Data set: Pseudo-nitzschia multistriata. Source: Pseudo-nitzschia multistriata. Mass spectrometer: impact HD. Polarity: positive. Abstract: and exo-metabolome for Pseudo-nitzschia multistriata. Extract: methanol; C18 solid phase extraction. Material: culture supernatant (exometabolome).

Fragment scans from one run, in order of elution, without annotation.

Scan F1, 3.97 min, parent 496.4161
494.5625/4
493.2545/5
479.3913/10
435.3534/4
283.1570/20
239.1275/8
197.1992/6
195.0982/8
178.0870/8
177.0824/31
134.0535/7
133.0502/100
127.1134/5
107.0320/4
97.0581/4
89.0156/98
85.0562/14
71.0370/8

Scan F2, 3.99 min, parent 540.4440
373.0830/20
357.0575/29
356.0604/61
355.0590/92
301.0415/26
300.0473/47
299.0451/97
286.9890/33
285.9894/35
284.9920/100
270.2593/70
226.0185/23
225.0196/61
224.0373/22
223.0400/79
177.0819/22
133.0504/65
89.0151/47

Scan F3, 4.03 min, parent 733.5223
730.5758/10
377.2033/12
333.1731/10
313.2964/8
283.1576/9
265.1455/8
221.1151/23
210.0920/7
188.0759/10
184.0448/14
177.0831/64
175.0679/8
166.0593/13
144.0442/12
133.0503/100
117.0527/10
89.0158/50
85.0574/7

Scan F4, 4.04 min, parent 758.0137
377.2016/13
357.3233/7
313.2934/7
283.1560/14
221.1146/25
188.0749/16
184.0450/24
177.0831/47
166.0602/10
161.0864/9
155.0670/8
144.0449/11
141.1294/7
133.0501/100
131.0350/13
117.0529/13
89.0155/51
87.0003/7

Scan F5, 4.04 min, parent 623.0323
623.0316/100
559.0187/4
558.0140/31
541.0045/10
540.0033/86
477.9845/32
475.9889/19
457.9760/5
455.9808/16
415.9636/12
413.9687/14
393.9604/19
351.9481/9
331.9393/10
289.9259/6
287.9316/4
283.2450/8

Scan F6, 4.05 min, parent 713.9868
421.2315/10
377.2042/10
333.1742/13
313.2945/7
283.1593/11
221.1148/19
188.0768/13
177.0837/64
175.0660/7
166.0601/17
144.0439/21
134.0544/7
133.0503/100
131.0347/9
117.0527/11
97.0585/7
89.0159/52
85.0563/13

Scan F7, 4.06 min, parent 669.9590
421.2329/12
377.2036/22
355.0555/8
333.1742/16
313.2943/9
283.1560/12
221.1148/21
210.0921/9
188.0761/16
177.0831/62
166.0600/23
144.0430/23
133.0505/100
131.0355/8
124.0439/8
117.0528/14
89.0158/55
85.0564/10

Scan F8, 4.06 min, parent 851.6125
851.6124/100
849.5983/1
694.4504/1
555.2788/1
553.2769/1
173.1243/1
115.0736/1

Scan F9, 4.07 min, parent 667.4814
665.4224/58
664.4531/32
663.9468/13
377.2016/17
356.0555/15
355.0566/43
344.1192/11
343.1143/13
313.2991/11
299.0404/18
221.1148/25
199.1046/23
177.0836/63
144.0429/14
133.0500/100
127.1112/12
117.0525/12
89.0159/72

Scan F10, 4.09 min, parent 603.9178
601.4523/13
600.4537/12
569.3136/8
421.2334/10
377.2008/16
333.1769/18
309.2624/10
289.1489/8
283.1578/12
221.1169/14
188.0768/11
177.0829/55
166.0603/23
144.0430/19
134.0542/11
133.0505/100
124.0435/8
89.0159/53

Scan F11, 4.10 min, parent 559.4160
559.4164/100
557.4026/1
525.2850/1
421.2341/1
419.2141/1
377.2038/3
333.1736/2
289.1451/1
283.1597/1
221.1158/1
188.0760/1
178.0834/1
177.0838/5
166.0604/2
144.0432/2
133.0506/10
124.0452/1
89.0163/6

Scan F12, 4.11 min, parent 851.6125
851.6115/100
849.5991/32
848.6196/1
848.0763/1
540.8558/1
540.3528/1
427.3195/1
343.1143/1
186.0865/1
181.0545/1
177.0821/1
175.1028/1
167.0878/1
145.0889/2
133.0489/2
115.0332/1
101.0180/1
89.0149/2

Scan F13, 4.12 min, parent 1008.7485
1008.7487/71
992.7234/8
991.7233/13
357.3243/12
313.2950/17
265.1446/7
225.2346/9
221.1146/14
177.0832/55
175.0668/10
161.0858/6
134.0538/6
133.0502/100
131.0342/8
117.0529/13
89.0155/54
86.9998/8
85.0562/8

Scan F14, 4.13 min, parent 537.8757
525.2847/19
494.2763/13
493.2782/20
463.2494/12
419.2147/11
377.2007/24
333.1743/45
283.1562/17
282.2624/17
239.1265/11
221.1101/17
188.0759/15
177.0835/67
144.0424/28
144.0152/14
133.0505/100
90.0205/11
89.0157/47

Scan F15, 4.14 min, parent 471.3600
471.3614/100
469.3484/21
468.3239/5
421.2312/4
398.2203/5
377.2040/5
361.1478/4
333.1792/3
251.0330/4
192.1119/4
177.0822/7
133.0494/17
123.0812/4
123.0456/4
123.0047/4
97.0589/4
95.0428/4
89.0154/10

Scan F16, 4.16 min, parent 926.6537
926.6534/100
924.6210/1
923.6396/2
177.0832/1
133.0489/2
117.0521/2
89.0164/2

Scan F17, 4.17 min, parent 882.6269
882.6263/100
173.1230/2
133.0494/2
115.0727/2
89.0162/1

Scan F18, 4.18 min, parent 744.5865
744.5880/34
728.5638/9
727.5594/18
503.3028/7
357.3237/10
313.2944/15
269.2645/5
265.1441/6
225.2344/8
221.1151/10
178.0866/5
177.0831/49
155.1464/5
134.0543/5
133.0503/100
117.0524/9
89.0157/45
85.0563/8

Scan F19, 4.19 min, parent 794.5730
794.5726/100
791.5518/1
255.2127/1
237.1991/1
227.1793/1

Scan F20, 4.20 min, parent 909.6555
909.6558/100
907.6374/29
173.1245/1
157.0962/1
89.0155/1

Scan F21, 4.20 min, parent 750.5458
750.5455/42
749.5424/100

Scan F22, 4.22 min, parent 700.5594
698.5996/13
697.4642/9
621.4218/15
459.2753/9
357.3265/11
357.1341/22
313.2941/14
184.0437/13
183.1828/10
177.0825/48
143.0732/14
133.0505/100
131.0352/11
117.0533/17
99.0750/9
89.0155/72
86.9994/11
85.0557/14

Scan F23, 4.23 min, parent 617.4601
617.4600/100
558.0152/1
540.0041/3
477.9830/1
475.9865/1
455.9808/1
393.9610/1

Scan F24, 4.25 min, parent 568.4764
566.3740/21
565.3689/31
551.4508/6
357.3206/8
327.1902/12
283.1542/8
282.2705/6
267.1024/6
261.2050/5
177.0832/39
141.1286/6
134.0543/7
133.0501/100
127.1135/5
111.0757/5
97.0599/7
89.0155/71
85.0556/19

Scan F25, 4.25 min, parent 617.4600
617.4608/96
615.4451/6
558.0146/39
540.0047/100
477.9827/38
475.9873/22
457.9766/6
455.9800/15
415.9625/13
413.9676/13
411.9723/4
393.9608/20
353.9435/6
351.9492/10
331.9380/11
291.9214/5
125.9537/4
101.0177/5

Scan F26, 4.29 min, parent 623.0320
623.0317/100
558.0145/25
541.0037/8
540.0028/77
477.9838/28
475.9876/17
457.9776/5
455.9808/13
415.9634/11
413.9685/10
393.9603/17
351.9464/6
331.9401/8
289.9268/5

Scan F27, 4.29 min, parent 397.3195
397.3196/100
379.3007/1
375.1463/2
358.1374/8
357.1352/27
200.2097/2
159.0843/2
151.1170/1
145.0676/1
137.0638/2
135.0436/2
124.0496/1
123.0407/3
121.0637/1
109.0597/2
107.0446/1
95.0427/3
95.0065/1

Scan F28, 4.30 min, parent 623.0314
623.0320/100
558.0138/29
541.0066/10
540.0029/85
478.9826/4
477.9840/33
475.9879/20
457.9766/6
455.9809/17
415.9632/12
413.9677/11
395.9564/4
393.9601/17
373.9522/4
353.9440/5
351.9479/8
331.9395/9
289.9257/4

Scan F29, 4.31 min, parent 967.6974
967.6965/100
965.6811/10
964.7419/1
963.7435/1
797.5199/2
797.0236/2
796.5264/2
622.0372/1
231.1130/1
202.0970/1
177.0849/1
175.1037/1
173.1257/2
173.0878/1
167.0065/1
117.0520/1
116.0778/1
115.0732/2

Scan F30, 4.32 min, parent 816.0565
814.5004/7
385.3607/10
377.2019/11
341.3269/7
333.1736/8
283.1571/12
265.1476/9
221.1139/23
188.0760/23
177.0828/61
175.1048/10
166.0594/9
144.0430/22
133.0510/100
131.0354/7
117.0532/26
89.0157/44
87.0010/8
